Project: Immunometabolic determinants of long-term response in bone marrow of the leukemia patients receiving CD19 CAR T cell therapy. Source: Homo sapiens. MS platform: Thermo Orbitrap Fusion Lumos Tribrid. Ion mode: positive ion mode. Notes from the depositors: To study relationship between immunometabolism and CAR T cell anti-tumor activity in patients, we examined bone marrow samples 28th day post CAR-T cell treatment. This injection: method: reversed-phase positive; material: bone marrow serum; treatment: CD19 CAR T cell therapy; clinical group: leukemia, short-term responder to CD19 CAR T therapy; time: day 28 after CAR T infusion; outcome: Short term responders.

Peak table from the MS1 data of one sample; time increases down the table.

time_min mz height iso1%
11.40 178.2879 5.9e6 -
11.40 797.5525 1.5e6 -
11.41 463.3764 1.6e6 -
11.41 409.1836 1.1e6 -
11.41 818.3670 1.0e6 -
11.41 383.1678 1.0e6 -
11.41 520.3117 9.4e5 -
11.42 376.2330 3.9e6 -
11.42 535.3974 3.6e6 27
11.42 390.2488 3.2e6 -
11.42 577.4825 2.5e6 53
11.42 432.2594 2.2e6 -
11.42 388.2331 2.1e6 -
11.42 418.2802 2.1e6 -
11.42 418.2438 2.0e6 -
11.42 367.1728 2.0e6 -
11.42 348.2018 1.7e6 -
11.42 432.2957 1.4e6 -
11.42 406.3293 1.4e6 -
11.42 633.4703 1.3e6 -
11.42 405.3729 1.2e6 -
11.42 415.3421 1.2e6 -
11.42 311.1471 1.2e6 -
11.42 350.2175 1.2e6 -
11.42 752.5199 1.1e6 -
11.42 732.5530 1.1e6 -
11.42 369.1520 1.1e6 -
11.42 867.5996 1.0e6 -
11.42 437.2148 1.0e6 -
11.42 378.2488 9.3e5 -
11.43 518.3218 4.9e6 20
11.43 473.2817 3.6e6 25
11.43 778.5358 3.2e6 73
11.43 828.5521 3.1e6 -
11.43 561.4127 3.1e6 -
11.43 383.2047 2.0e6 -
11.43 589.4443 2.0e6 40
11.43 543.4023 1.9e6 -
11.43 338.3418 1.7e6 -
11.43 392.2283 1.7e6 -
11.43 754.5352 1.6e6 49
11.43 477.3935 1.5e6 -
11.43 518.3394 1.5e6 -
11.43 469.2408 1.1e6 -
11.43 369.1889 1.1e6 -
11.43 876.6045 1.0e6 -
11.43 534.3274 1.0e6 -
11.43 453.2099 1.0e6 -
11.43 484.2548 9.4e5 -
11.44 380.2095 5.2e6 21
11.44 318.1913 4.5e6 17
11.44 482.3242 4.4e6 40
11.44 346.2224 4.2e6 -
11.44 517.3868 3.9e6 37
11.44 404.2645 3.6e6 -
11.44 830.5664 3.4e6 70
11.44 362.2174 3.1e6 -
11.44 617.4745 2.8e6 57
11.44 523.4356 2.1e6 -
11.44 278.1386 2.0e6 -
11.44 679.4399 2.0e6 -
11.44 446.2751 1.8e6 -
11.44 448.2907 1.7e6 -
11.44 344.2068 1.7e6 -
11.44 358.2225 1.6e6 -
11.44 416.2646 1.5e6 -
11.44 462.2700 1.5e6 -
11.44 364.2332 1.4e6 -
11.44 545.4182 1.3e6 -
11.44 430.2437 1.1e6 -
11.44 709.5157 1.1e6 -
11.44 481.2417 1.0e6 -
11.44 613.4446 1.0e6 -
11.44 337.1259 9.6e5 -
11.44 392.2647 9.0e5 -
11.44 601.4440 8.9e5 -
11.45 332.2069 2.9e6 -
11.45 616.4633 2.4e6 -
11.45 495.4046 2.4e6 -
11.45 434.2749 2.2e6 -
11.45 406.2438 2.0e6 -
11.45 404.2283 2.0e6 -
11.45 462.3065 1.8e6 -
11.45 374.2538 1.7e6 -
11.45 300.1808 1.5e6 -
11.45 490.3012 1.4e6 -
11.45 474.3061 1.3e6 -
11.45 460.2539 1.2e6 -
11.45 444.2958 1.1e6 -
11.45 423.1994 1.1e6 -
11.45 505.4252 1.1e6 -
11.45 328.2119 1.1e6 -
11.45 409.2203 1.1e6 -
11.45 821.5672 1.0e6 -
11.45 446.3115 1.0e6 -
11.45 444.2594 9.8e5 -
11.45 441.2097 9.7e5 -
11.45 399.1997 9.5e5 -
11.45 400.2334 9.4e5 -
11.45 488.3220 9.2e5 -
